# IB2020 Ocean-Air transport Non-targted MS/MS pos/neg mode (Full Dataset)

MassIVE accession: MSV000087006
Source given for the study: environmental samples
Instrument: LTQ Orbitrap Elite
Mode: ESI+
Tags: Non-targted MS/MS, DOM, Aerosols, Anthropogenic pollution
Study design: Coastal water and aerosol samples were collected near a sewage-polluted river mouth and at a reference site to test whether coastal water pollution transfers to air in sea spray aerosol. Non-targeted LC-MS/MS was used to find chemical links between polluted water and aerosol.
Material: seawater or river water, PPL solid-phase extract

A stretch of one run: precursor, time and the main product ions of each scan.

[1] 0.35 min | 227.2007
- 91.0970; 11
- 92.9047; 10
- 100.1115; 62
- 158.8717; 10
- 171.0795; 12
- 183.1150; 11
- 197.0516; 12
- 199.1111; 18
- 209.1646; 62
- 222.9117; 10
- 227.1996; 1000

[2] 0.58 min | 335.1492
- 55.9550; 40
- 59.9250; 43
- 68.0200; 33
- 80.9474; 545
- 82.9445; 301
- 90.9762; 151
- 94.9538; 33
- 96.9212; 56
- 146.1608; 33
- 151.0611; 34
- 208.8899; 60
- 259.0238; 35
- 323.2733; 36
- 335.1458; 1000

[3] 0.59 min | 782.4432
- 80.9474; 246
- 196.8646; 250
- 198.8617; 281
- 254.8232; 600
- 256.8202; 1000
- 258.8171; 365
- 312.7816; 142
- 314.7787; 356
- 316.7756; 190
- 370.7407; 89
- 372.7372; 313
- 374.7334; 262
- 430.6957; 117
- 432.6922; 132

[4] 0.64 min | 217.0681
- 116.0706; 14
- 157.1016; 13
- 171.0809; 14
- 171.1157; 23
- 172.0762; 13
- 175.0760; 14
- 175.1121; 15
- 189.0667; 12
- 189.0911; 20
- 189.1031; 15
- 189.1285; 19
- 199.0750; 18
- 199.1082; 24
- 217.0689; 1000

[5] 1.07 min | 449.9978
- 59.0600; 213
- 188.0694; 39
- 220.0420; 51
- 221.0498; 521
- 264.0315; 53
- 265.0393; 1000
- 404.1377; 34
- 432.0904; 37
- 432.1373; 56
- 449.9966; 211

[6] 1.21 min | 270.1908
- 171.1134; 199
- 178.0857; 228
- 196.0974; 313
- 206.0803; 253
- 206.1166; 236
- 208.0968; 239
- 210.0753; 322
- 210.1119; 308
- 224.0882; 554
- 224.1274; 246
- 234.0755; 448
- 252.0486; 382
- 252.0822; 1000
- 252.1233; 504

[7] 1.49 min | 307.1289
- 185.1364; 13
- 245.1297; 15
- 247.1087; 19
- 261.0887; 18
- 261.1245; 31
- 262.1086; 12
- 263.1040; 14
- 263.1376; 22
- 271.1100; 13
- 279.1360; 12
- 289.0833; 43
- 289.1191; 199
- 290.1001; 18
- 307.1301; 1000

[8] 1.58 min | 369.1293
- 291.0956; 69
- 305.1140; 116
- 306.0960; 61
- 307.1282; 114
- 309.1091; 88
- 323.1220; 184
- 324.1068; 60
- 333.1085; 163
- 334.0913; 55
- 351.0840; 72
- 351.1180; 986
- 351.1556; 125
- 352.1026; 96
- 369.1314; 1000

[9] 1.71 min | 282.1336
- 74.0232; 14
- 149.0957; 36
- 151.0749; 50
- 178.0858; 34
- 191.1062; 44
- 194.1170; 31
- 218.1169; 13
- 222.1118; 19
- 224.0911; 111
- 236.1275; 227
- 240.1223; 41
- 264.0873; 14
- 264.1216; 25
- 282.1342; 1000

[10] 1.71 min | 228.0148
- 182.0798; 11
- 200.1064; 5
- 210.0752; 13
- 210.1115; 5
- 210.1470; 7
- 228.0139; 1000

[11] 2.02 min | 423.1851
- 218.1752; 11
- 261.1299; 125
- 291.1409; 17
- 331.1248; 9
- 359.1218; 22
- 363.1193; 12
- 377.0923; 9
- 377.1338; 29
- 379.1487; 10
- 387.1148; 20
- 405.0851; 9
- 405.1270; 54
- 405.1671; 15
- 423.1810; 1000

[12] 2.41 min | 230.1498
- 166.0858; 7
- 170.1181; 6
- 174.0909; 5
- 184.0751; 5
- 184.0962; 9
- 198.1489; 6
- 202.0500; 5
- 202.0853; 26
- 202.1217; 10
- 212.0912; 6
- 230.1503; 1000

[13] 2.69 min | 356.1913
- 70.0624; 876
- 88.9238; 805
- 208.8657; 882
- 210.0965; 1000
- 283.1846; 919
- 302.9905; 908
- 314.2083; 998

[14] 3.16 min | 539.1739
- 393.2082; 28
- 419.2235; 19
- 521.1688; 6
- 539.1697; 1000

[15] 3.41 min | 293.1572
- 105.0331; 34
- 171.1203; 830
- 172.1237; 55
- 275.1465; 52
- 293.1564; 1000

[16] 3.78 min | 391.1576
- 152.0286; 6
- 152.0700; 9
- 161.9688; 6
- 218.7777; 7
- 233.1280; 11
- 269.1184; 6
- 301.9302; 6
- 319.1714; 13
- 333.1506; 103
- 345.1416; 13
- 345.1805; 6
- 373.1371; 38
- 373.1767; 38
- 391.1521; 1000

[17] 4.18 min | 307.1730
- 185.1360; 1000
- 186.1393; 80
- 307.1725; 680

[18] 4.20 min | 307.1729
- 185.1361; 1000
- 186.1394; 83
- 307.1726; 706

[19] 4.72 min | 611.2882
- 92.9452; 10
- 105.9241; 11
- 106.0463; 11
- 219.0985; 11
- 244.7897; 10
- 261.1290; 17
- 344.1702; 21
- 345.1791; 116
- 432.9855; 11
- 470.2632; 225
- 486.2575; 221
- 553.2831; 61
- 593.1964; 17
- 611.2812; 1000

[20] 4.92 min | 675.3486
- 151.0740; 33
- 176.1065; 223
- 201.1111; 44
- 261.1308; 52
- 289.1528; 61
- 290.1370; 41
- 307.1282; 50
- 307.1641; 86
- 360.9845; 34
- 382.8038; 34
- 393.2077; 45
- 499.8263; 34
- 601.3456; 240
- 675.3465; 1000

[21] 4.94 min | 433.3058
- 138.1273; 33
- 156.1016; 39
- 170.1169; 60
- 194.1172; 23
- 196.1324; 32
- 203.1423; 20
- 361.1819; 15
- 371.2389; 15
- 387.2343; 17
- 415.1811; 14
- 415.2944; 255
- 415.3385; 20
- 416.2984; 52
- 433.3004; 1000

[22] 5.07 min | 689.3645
- 89.0594; 44
- 135.0613; 40
- 190.1220; 278
- 220.1318; 80
- 248.1270; 185
- 270.1748; 35
- 276.3347; 30
- 314.2859; 31
- 343.2846; 35
- 393.2082; 31
- 398.7585; 31
- 615.3645; 182
- 644.8535; 48
- 689.3673; 1000

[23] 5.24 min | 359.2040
- 116.1066; 11
- 238.2160; 21
- 253.1221; 6
- 256.2266; 194
- 281.1185; 7
- 285.1470; 8
- 295.1324; 9
- 299.1295; 9
- 299.1593; 6
- 313.1437; 16
- 313.1791; 8
- 341.1400; 14
- 341.1773; 10
- 359.2032; 1000

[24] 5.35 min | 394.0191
- 181.0410; 917
- 182.0490; 85
- 194.0488; 642
- 195.0566; 114
- 227.0464; 134
- 234.0800; 583
- 248.0956; 500
- 249.1034; 1000
- 250.1111; 194
- 264.0905; 186
- 266.1061; 205
- 281.0930; 111
- 376.0074; 462
- 394.0179; 846

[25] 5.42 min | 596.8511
- 345.1798; 161
- 346.1829; 209
- 470.2630; 286
- 471.2663; 1000
- 472.2690; 106

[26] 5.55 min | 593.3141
- 289.1541; 33
- 301.1535; 150
- 329.1483; 83
- 343.1638; 279
- 344.1713; 595
- 345.1702; 28
- 450.2356; 30
- 468.2472; 696
- 469.2533; 100
- 593.3165; 1000

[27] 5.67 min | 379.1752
- 236.0907; 50
- 259.1304; 49
- 269.1541; 52
- 273.1471; 53
- 283.1322; 51
- 297.1462; 69
- 301.1419; 84
- 315.1577; 128
- 317.1723; 44
- 319.1555; 61
- 333.1682; 121
- 343.1523; 97
- 361.1623; 212
- 379.1711; 1000

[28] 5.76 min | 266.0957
- 234.0690; 954
- 266.0949; 1000

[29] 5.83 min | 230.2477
- 212.2366; 226
- 230.2471; 1000

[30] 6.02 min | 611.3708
- 359.1952; 78
- 360.1981; 149
- 361.2018; 163
- 484.2797; 81
- 485.2820; 419
- 486.2848; 1000
- 611.3692; 354

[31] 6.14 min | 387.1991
- 281.1512; 412
- 295.1677; 409
- 323.1622; 626
- 323.1985; 396
- 327.1564; 524
- 327.1938; 331
- 341.1361; 379
- 341.1727; 883
- 341.2090; 460
- 343.1492; 428
- 343.1873; 399
- 351.1558; 336
- 369.1662; 1000
- 369.2039; 651

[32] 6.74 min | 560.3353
- 93.8961; 25
- 156.1013; 64
- 184.8719; 29
- 201.1281; 30
- 228.2324; 63
- 383.8815; 30
- 435.2840; 29
- 462.6536; 30
- 468.2766; 44
- 486.2957; 182
- 517.4982; 32
- 524.3097; 104
- 542.3180; 234
- 560.3276; 1000

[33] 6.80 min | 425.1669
- 173.0650; 106
- 192.0803; 180
- 207.0910; 1000
- 208.0938; 43
- 209.0971; 37
- 235.0973; 194
- 258.1013; 43
- 311.1380; 36
- 323.1376; 129
- 341.1746; 54
- 365.1481; 372
- 379.1494; 91
- 383.1581; 130
- 407.1512; 54

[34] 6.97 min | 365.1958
- 107.0853; 120
- 133.1011; 118
- 151.0748; 119
- 245.1172; 142
- 259.1689; 126
- 273.1840; 120
- 283.1689; 154
- 287.1642; 156
- 301.1794; 220
- 319.1922; 127
- 329.1360; 132
- 329.1737; 234
- 347.1844; 260
- 365.1974; 1000

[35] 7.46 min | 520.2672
- 180.1378; 1000
- 181.1412; 96
- 198.1484; 159
- 243.1585; 311
- 278.1145; 500
- 279.1178; 50
- 292.1300; 52
- 296.1249; 244
- 334.1406; 312
- 352.1510; 889
- 353.1543; 113
- 408.2735; 49
- 422.2888; 85
- 520.2625; 166

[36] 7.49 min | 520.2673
- 137.0954; 41
- 180.1378; 902
- 198.1482; 170
- 243.1584; 286
- 254.1730; 41
- 278.1143; 519
- 292.1310; 55
- 296.1248; 311
- 310.1402; 50
- 334.1405; 325
- 352.1509; 1000
- 366.1641; 68
- 408.2730; 69
- 422.2898; 86

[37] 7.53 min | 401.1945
- 130.1220; 137
- 131.1259; 63
- 161.0960; 28
- 210.2203; 56
- 211.2242; 98
- 228.2316; 380
- 229.2348; 569
- 323.1641; 31
- 341.1746; 46
- 355.1949; 42
- 369.1668; 34
- 383.1844; 60
- 383.2196; 69
- 401.1924; 1000

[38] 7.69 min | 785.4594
- 98.0955; 24
- 110.0954; 30
- 200.2343; 32
- 671.3869; 48
- 689.4114; 89
- 690.4010; 24
- 707.4249; 280
- 708.4330; 76
- 725.4344; 750
- 726.4366; 272
- 767.4432; 136
- 768.4339; 45
- 785.4557; 1000

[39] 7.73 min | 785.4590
- 182.8447; 71
- 186.0604; 65
- 217.1206; 95
- 345.8391; 60
- 369.8889; 61
- 400.1804; 62
- 440.1289; 62
- 544.2079; 63
- 689.4030; 136
- 707.4222; 307
- 725.4362; 785
- 741.9571; 60
- 767.4352; 101
- 785.4579; 1000

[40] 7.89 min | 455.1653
- 81.0695; 668
- 95.0852; 755
- 97.1006; 551
- 107.0849; 637
- 109.1004; 1000
- 119.0851; 654
- 121.1007; 641
- 133.1007; 673
- 135.1167; 862
- 147.1166; 690
- 163.1112; 690
- 187.1105; 557
- 217.1946; 669
- 437.2276; 926

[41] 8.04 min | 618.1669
- 106.9101; 40
- 145.9962; 30
- 176.9921; 68
- 184.0734; 49
- 195.0030; 81
- 228.2303; 34
- 309.2433; 46
- 327.2531; 50
- 349.2337; 438
- 367.2435; 315
- 429.2001; 536
- 447.2104; 1000
- 490.2491; 67
- 490.3614; 55

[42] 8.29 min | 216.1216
- 57.0695; 35
- 71.0851; 102
- 102.0004; 65
- 103.0040; 49
- 103.9961; 872
- 216.1199; 1000

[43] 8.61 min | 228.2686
- 71.0850; 6
- 228.2678; 1000

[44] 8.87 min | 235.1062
- 111.0533; 223
- 151.0387; 558
- 152.0420; 23
- 235.1057; 1000

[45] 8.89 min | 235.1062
- 111.0532; 168
- 151.0386; 475
- 235.1056; 1000

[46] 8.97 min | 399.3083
- 109.1005; 226
- 121.1004; 133
- 125.0949; 132
- 135.1163; 138
- 145.1003; 137
- 231.0620; 182
- 339.1936; 228
- 367.1866; 166
- 381.2015; 157
- 381.2418; 250
- 381.2768; 163
- 381.3164; 151
- 383.9981; 164
- 399.3101; 1000

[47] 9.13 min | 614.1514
- 62.0597; 58
- 104.1071; 34
- 155.0098; 43
- 217.1948; 47
- 235.2054; 99
- 278.2466; 102
- 309.2414; 1000
- 311.2571; 241
- 473.1278; 33

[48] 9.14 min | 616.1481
- 104.1063; 83
- 184.0720; 58
- 199.1315; 89
- 309.2415; 221
- 311.2542; 67
- 318.1434; 80
- 408.3222; 52
- 426.3322; 66
- 482.3625; 131
- 500.3720; 330
- 518.3820; 1000
- 548.9448; 37
- 580.3318; 87
- 598.3389; 92

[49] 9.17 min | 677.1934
- 176.9919; 460
- 184.0723; 37
- 195.0024; 1000
- 269.0393; 175
- 337.2729; 48
- 355.2820; 95
- 377.2654; 714
- 395.2758; 910
- 439.2202; 41
- 457.2309; 410
- 475.2409; 87
- 515.3150; 41
- 531.2682; 250
- 549.2781; 408

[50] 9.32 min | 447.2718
- 119.0854; 49
- 121.1010; 81
- 133.0639; 43
- 133.1008; 68
- 135.0802; 48
- 147.1157; 44
- 155.0098; 44
- 157.0992; 41
- 217.1228; 48
- 267.1367; 44
- 311.2578; 55
- 321.1675; 60
- 431.9949; 51
- 447.2747; 1000

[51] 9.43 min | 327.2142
- 326.3771; 844
- 327.0226; 33
- 327.1552; 46
- 327.2136; 1000
- 327.2481; 111
- 327.3802; 500

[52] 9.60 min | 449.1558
- 383.0964; 61
- 403.1223; 183
- 408.1274; 153
- 421.1332; 892
- 426.1385; 1000
- 444.1493; 888
- 449.1535; 245

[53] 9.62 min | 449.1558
- 365.0826; 37
- 383.0966; 88
- 385.1068; 37
- 403.1216; 209
- 408.1270; 119
- 421.1326; 921
- 426.1378; 1000
- 444.1489; 808
- 449.1511; 260

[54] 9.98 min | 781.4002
- 71.0851; 45
- 184.0721; 79
- 251.0459; 663
- 321.1237; 1000
- 391.2018; 528

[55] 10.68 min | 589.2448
- 485.2277; 7
- 529.2212; 111
- 530.2284; 53
- 557.2078; 12
- 561.2385; 6
- 589.2421; 1000

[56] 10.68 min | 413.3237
- 412.1720; 7
- 413.1295; 154
- 413.1805; 240
- 413.3226; 1000

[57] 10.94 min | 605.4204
- 459.2169; 47
- 545.2531; 1000
- 573.2471; 203
- 605.4202; 179

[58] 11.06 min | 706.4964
- 160.1285; 40
- 439.1991; 73
- 495.2646; 990
- 551.3263; 1000
- 607.3868; 310

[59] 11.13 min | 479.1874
- 191.0360; 170
- 232.0752; 88
- 260.1064; 215
- 261.1140; 181
- 274.1218; 488
- 275.1298; 252
- 288.1376; 155
- 316.1686; 185
- 325.0391; 92
- 395.1169; 109
- 451.1642; 371
- 456.1684; 228
- 474.1804; 1000
- 479.1825; 123

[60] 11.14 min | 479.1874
- 191.0362; 195
- 260.1069; 213
- 261.1142; 199
- 274.1220; 472
- 275.1298; 234
- 288.1380; 158
- 316.1689; 167
- 355.0863; 81
- 376.2124; 74
- 395.1182; 78
- 451.1645; 338
- 456.1700; 227
- 474.1808; 1000
- 479.1891; 172

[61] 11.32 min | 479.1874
- 191.0359; 145
- 246.0908; 299
- 247.0983; 141
- 260.1063; 655
- 261.1141; 282
- 274.1219; 528
- 275.1298; 189
- 316.1686; 252
- 327.0550; 144
- 339.0551; 148
- 451.1645; 600
- 456.1698; 274
- 474.1805; 1000
- 479.1858; 182

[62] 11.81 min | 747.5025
- 104.1064; 124
- 132.1014; 49
- 385.1769; 1000
- 386.1801; 204
- 469.2754; 84
- 519.2903; 31

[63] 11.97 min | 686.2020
- 91.0569; 476
- 149.0443; 174
- 167.0546; 403
- 225.0424; 328
- 239.0940; 507
- 240.0956; 152
- 241.0912; 201
- 299.0613; 247
- 355.0681; 306
- 356.0699; 171
- 357.0670; 311
- 359.0270; 982
- 360.0273; 720
- 361.0247; 1000

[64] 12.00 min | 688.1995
- 91.0568; 418
- 167.0547; 293
- 225.0423; 187
- 227.0388; 186
- 239.0942; 321
- 240.0947; 179
- 241.0913; 286
- 301.0580; 189
- 357.0664; 303
- 359.0262; 304
- 360.0275; 387
- 361.0251; 1000
- 362.0251; 464
- 363.0230; 469

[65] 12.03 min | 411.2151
- 95.0847; 6
- 142.9381; 178
- 160.9483; 12
- 331.2562; 9
- 369.8826; 6
- 411.2140; 1000

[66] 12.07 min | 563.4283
- 311.1452; 121
- 312.1507; 7
- 563.4262; 1000

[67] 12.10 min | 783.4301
- 270.9850; 101
- 273.1793; 88
- 329.0265; 56
- 555.2188; 1000
- 556.2220; 158
- 783.4268; 470

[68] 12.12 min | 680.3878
- 71.0944; 16
- 109.1260; 16
- 114.9547; 18
- 118.8598; 20
- 136.1375; 17
- 161.8217; 17
- 207.8288; 17
- 413.1853; 26
- 483.2620; 326
- 680.3843; 1000

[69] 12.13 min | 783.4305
- 270.9847; 96
- 273.1792; 88
- 329.0266; 46
- 555.2188; 1000
- 556.2217; 196
- 783.4263; 491

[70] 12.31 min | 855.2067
- 109.8485; 69
- 194.8266; 64
- 228.2646; 69
- 297.1810; 385
- 333.2402; 142
- 353.2022; 63
- 355.2217; 219
- 371.2183; 453
- 373.2330; 142
- 433.6569; 64
- 495.0429; 63
- 589.0695; 67
- 629.4149; 717
- 855.2039; 1000

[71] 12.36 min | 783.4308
- 270.9851; 101
- 273.1794; 73
- 329.0264; 62
- 555.2184; 1000
- 783.4263; 528

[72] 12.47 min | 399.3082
- 199.0735; 6
- 399.3080; 1000

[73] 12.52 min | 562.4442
- 70.8875; 44
- 97.0539; 49
- 105.8697; 48
- 140.9171; 45
- 182.8437; 53
- 274.0819; 48
- 320.2190; 206
- 338.2285; 55
- 562.4368; 1000

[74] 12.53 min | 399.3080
- 399.1963; 183
- 399.2683; 144
- 399.3080; 1000

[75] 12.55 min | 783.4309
- 227.2009; 50
- 270.9864; 83
- 273.1791; 106
- 285.2433; 37
- 329.0261; 65
- 555.2191; 1000
- 783.4265; 565

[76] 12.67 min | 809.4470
- 67.0007; 32
- 270.9844; 155
- 273.1783; 67
- 299.1934; 132
- 329.0260; 89
- 336.3421; 32
- 555.2188; 1000
- 581.2338; 820
- 592.0953; 35
- 634.4952; 34
- 786.7941; 37
- 786.9362; 37
- 793.9501; 32
- 809.4413; 853

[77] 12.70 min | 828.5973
- 70.9508; 29
- 252.2678; 27
- 328.0536; 44
- 380.4258; 26
- 396.0122; 27
- 400.3181; 131
- 468.3401; 27
- 470.1463; 30
- 494.3103; 45
- 535.5148; 29
- 629.9232; 34
- 668.3561; 26
- 722.0800; 27
- 828.5933; 1000

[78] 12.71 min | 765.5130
- 185.0295; 44
- 195.0020; 135
- 198.9733; 225
- 228.8613; 46
- 285.2420; 69
- 483.2531; 51
- 511.2840; 105
- 567.6735; 44
- 585.0145; 47
- 589.4789; 1000
- 593.4941; 45
- 622.3992; 104
- 760.7333; 46
- 765.5044; 104

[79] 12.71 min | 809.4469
- 270.9853; 205
- 273.1815; 94
- 288.9956; 57
- 299.1943; 143
- 329.0255; 118
- 347.9222; 37
- 555.2192; 1000
- 581.2352; 739
- 646.0291; 44
- 809.4426; 773

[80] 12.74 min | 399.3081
- 399.1959; 191
- 399.2684; 148
- 399.3081; 1000

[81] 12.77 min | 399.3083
- 381.3148; 6
- 399.3079; 1000

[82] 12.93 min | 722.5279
- 192.1138; 50
- 397.1552; 34
- 397.2737; 31
- 467.2322; 256
- 537.3110; 1000
- 607.3901; 241

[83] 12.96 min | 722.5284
- 62.0535; 31
- 80.9915; 32
- 192.1151; 92
- 295.2554; 35
- 309.1248; 34
- 333.3826; 35
- 397.2747; 83
- 398.2780; 99
- 467.2321; 205
- 537.3112; 1000
- 576.9222; 33
- 581.0399; 34
- 607.3898; 247
- 676.2101; 36

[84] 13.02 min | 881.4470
- 270.9852; 256
- 288.9965; 55
- 321.1794; 157
- 323.1944; 178
- 329.0267; 169
- 603.2192; 1000
- 604.2213; 103
- 605.2343; 715
- 606.2387; 78
- 881.4422; 688

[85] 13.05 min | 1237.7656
- 629.3709; 498
- 630.3742; 1000
- 631.3774; 551

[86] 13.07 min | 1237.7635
- 629.3704; 552
- 630.3731; 1000
- 631.3772; 541

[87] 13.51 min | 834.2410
- 91.0569; 291
- 167.0549; 562
- 225.0422; 313
- 239.0947; 902
- 240.0960; 293
- 299.0609; 1000
- 300.0622; 291
- 301.0579; 394
- 355.0692; 705
- 356.0688; 359
- 357.0666; 476
- 359.0284; 384
- 360.0276; 245
- 361.0274; 266

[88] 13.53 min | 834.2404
- 91.0569; 283
- 167.0548; 593
- 225.0415; 263
- 239.0941; 972
- 240.0960; 296
- 241.0909; 260
- 299.0606; 1000
- 300.0614; 374
- 301.0583; 411
- 355.0684; 744
- 356.0699; 475
- 357.0669; 557
- 359.0272; 383
- 361.0243; 290

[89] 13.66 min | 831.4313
- 270.9851; 227
- 273.1793; 116
- 288.9958; 39
- 299.0607; 35
- 321.1789; 123
- 329.0265; 143
- 555.2189; 1000
- 556.2225; 209
- 603.2188; 641
- 604.2214; 152
- 831.4264; 569

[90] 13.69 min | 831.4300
- 270.9847; 255
- 273.1786; 117
- 288.9955; 43
- 321.1784; 139
- 329.0264; 110
- 555.2180; 1000
- 556.2210; 172
- 603.2180; 606
- 604.2203; 151
- 831.4257; 599

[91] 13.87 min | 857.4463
- 270.9845; 127
- 273.1788; 39
- 329.0266; 82
- 347.1932; 114
- 555.2186; 1000
- 629.2343; 199
- 857.4409; 422

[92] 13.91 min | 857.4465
- 270.9850; 131
- 273.1795; 45
- 329.0259; 106
- 347.1941; 92
- 555.2181; 1000
- 629.2328; 211
- 636.4135; 31
- 857.4406; 440

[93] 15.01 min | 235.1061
- 111.0532; 162
- 151.0386; 474
- 161.0963; 16
- 175.0750; 29
- 175.1117; 32
- 179.1069; 25
- 189.0909; 28
- 189.1271; 35
- 193.1232; 20
- 207.1020; 18
- 207.1388; 23
- 217.0853; 32
- 217.1217; 38
- 235.1070; 1000

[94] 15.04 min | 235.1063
- 111.0530; 168
- 151.0384; 471
- 151.0756; 24
- 161.0955; 31
- 175.0749; 30
- 175.1111; 41
- 179.1051; 35
- 189.0911; 30
- 189.1267; 39
- 207.1003; 29
- 207.1373; 18
- 217.0858; 25
- 217.1225; 44
- 235.1062; 1000
